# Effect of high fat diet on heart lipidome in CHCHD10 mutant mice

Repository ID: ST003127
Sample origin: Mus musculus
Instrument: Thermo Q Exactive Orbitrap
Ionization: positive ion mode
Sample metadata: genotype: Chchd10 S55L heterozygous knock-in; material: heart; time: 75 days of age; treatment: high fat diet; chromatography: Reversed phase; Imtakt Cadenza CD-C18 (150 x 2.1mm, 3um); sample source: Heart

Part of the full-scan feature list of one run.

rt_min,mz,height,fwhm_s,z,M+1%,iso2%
20.26,634.5404,1.9e7,9,1,46,10
20.26,866.6621,9.0e6,11,1,57,19
20.26,805.6777,8.8e6,11,1,48,14
20.26,772.6212,8.6e6,12,-,-,-
20.28,660.5560,4.3e7,9,1,45,11
20.28,665.5113,1.2e7,9,1,46,12
20.30,584.5248,1.3e7,11,1,42,8
20.30,795.6347,9.9e6,12,1,48,13
20.30,589.4801,6.7e6,11,1,42,9
20.32,773.6529,1.3e8,11,1,47,13
20.32,686.5715,1.5e7,16,1,48,14
20.40,804.5891,4.1e7,9,1,52,-
20.42,799.6679,8.3e7,9,1,52,15
20.42,780.5897,8.1e7,9,1,52,-
20.42,748.6210,3.3e7,8,1,46,13
20.42,802.5717,1.2e7,11,1,51,-
20.42,821.6498,7.6e6,9,1,45,12
20.42,826.5712,6.6e6,12,1,54,-
20.46,824.6515,5.9e6,12,1,53,-
20.47,774.6363,7.7e6,7,1,65,18
20.49,548.5401,5.1e7,9,1,41,8
20.49,566.5506,4.1e7,9,1,43,8
20.49,588.5325,1.8e7,11,1,39,9
20.49,631.4696,1.2e7,11,1,44,12
20.49,1181.0391,7.0e6,7,1,76,34
20.51,610.5404,1.2e8,9,1,41,10
20.51,615.4955,4.6e7,9,1,43,9
20.51,575.5031,1.9e7,9,1,41,9
20.51,313.2734,1.0e7,9,1,21,3
20.53,337.2734,1.4e7,9,1,23,-
20.55,636.5560,1.5e8,8,1,44,11
20.55,641.5109,5.4e7,9,1,46,10
20.55,601.5188,1.6e7,9,1,44,9
20.55,657.4850,1.3e7,11,1,49,14
20.55,619.5294,9.8e6,8,1,42,9
20.55,339.2891,7.9e6,9,1,22,3
20.59,782.6044,2.0e7,11,1,49,12
20.61,592.5662,2.9e7,8,1,44,10
20.61,614.5482,1.4e7,8,1,40,10
20.63,574.5556,2.7e7,8,1,42,9
20.65,806.6046,6.3e6,18,1,50,-
20.67,838.6290,8.9e6,13,1,57,-
20.71,816.6466,1.2e8,13,1,52,14
20.71,780.5900,3.3e7,9,1,52,-
20.73,813.6836,6.3e8,10,1,54,15
20.73,790.6312,1.0e8,10,1,47,13
20.73,835.6647,5.8e7,10,1,54,16
20.73,730.5740,2.0e7,10,1,46,-
20.73,851.6384,7.5e6,9,1,59,20
20.75,812.6134,6.1e6,14,-,-,-
20.81,346.3329,8.4e6,10,1,25,2
20.83,787.6685,8.4e8,10,1,51,14
20.83,605.5841,7.1e7,9,1,39,9
20.83,570.5468,2.0e7,9,1,40,8
20.83,299.2577,7.9e6,9,1,19,-
20.83,626.5133,6.1e6,13,1,36,12
20.84,809.6498,7.5e7,12,1,52,14
20.84,610.5396,2.0e7,15,-,-,-
20.84,825.6231,1.0e7,11,1,51,23
20.92,842.6620,1.0e7,23,1,50,16
20.92,756.5898,7.2e6,9,1,47,-
21.02,686.5716,2.0e7,8,1,45,-
21.02,691.5270,1.1e7,8,1,45,-
21.04,662.5717,1.0e7,11,1,48,12
21.04,564.6442,1.0e7,10,1,41,9
21.06,758.2214,5.8e7,8,1,74,59
21.06,688.5867,1.3e7,9,1,46,12
21.06,693.5421,7.2e6,9,1,46,12
21.08,774.6003,7.6e6,9,1,50,15
21.12,565.5667,1.5e8,9,1,40,8
21.12,666.6867,3.6e7,9,1,49,12
21.12,816.7018,6.2e6,12,1,27,5
21.14,652.6712,1.6e7,11,1,47,11
21.14,587.5483,9.6e6,9,1,39,8
21.24,789.6833,9.9e6,11,1,47,12
21.26,806.6471,9.9e6,8,1,53,19
21.28,823.6653,1.9e7,8,1,53,12
21.28,784.6659,7.5e6,10,1,48,13
21.30,801.6837,1.3e8,10,1,52,13
21.30,652.5514,9.4e6,10,1,47,10
21.32,667.5264,4.0e7,11,1,47,-
21.32,591.4957,1.1e7,10,1,39,8
21.32,678.5662,9.6e6,11,1,49,11
21.32,683.4998,8.2e6,10,1,50,20
21.34,662.5713,1.2e8,8,1,44,-
21.34,586.5404,1.3e7,8,-,-,-
21.34,645.5452,1.1e7,8,1,43,10
21.34,551.5032,8.8e6,10,1,41,8
21.34,341.3047,8.3e6,10,1,23,3
21.36,313.2733,1.9e7,10,1,22,2
21.36,688.5868,1.0e7,10,1,57,15
21.38,612.5560,1.3e8,10,1,42,9
21.38,617.5111,4.9e7,11,1,42,8
21.38,577.5187,4.0e7,10,1,41,9
21.38,633.4853,8.9e6,12,1,40,16
21.40,638.5716,1.5e8,11,1,44,10
21.40,339.2891,3.8e7,10,1,25,2
21.40,603.5344,2.8e7,10,1,44,9
21.42,643.5266,4.6e7,14,1,43,-
21.42,698.2544,9.4e6,8,1,63,43
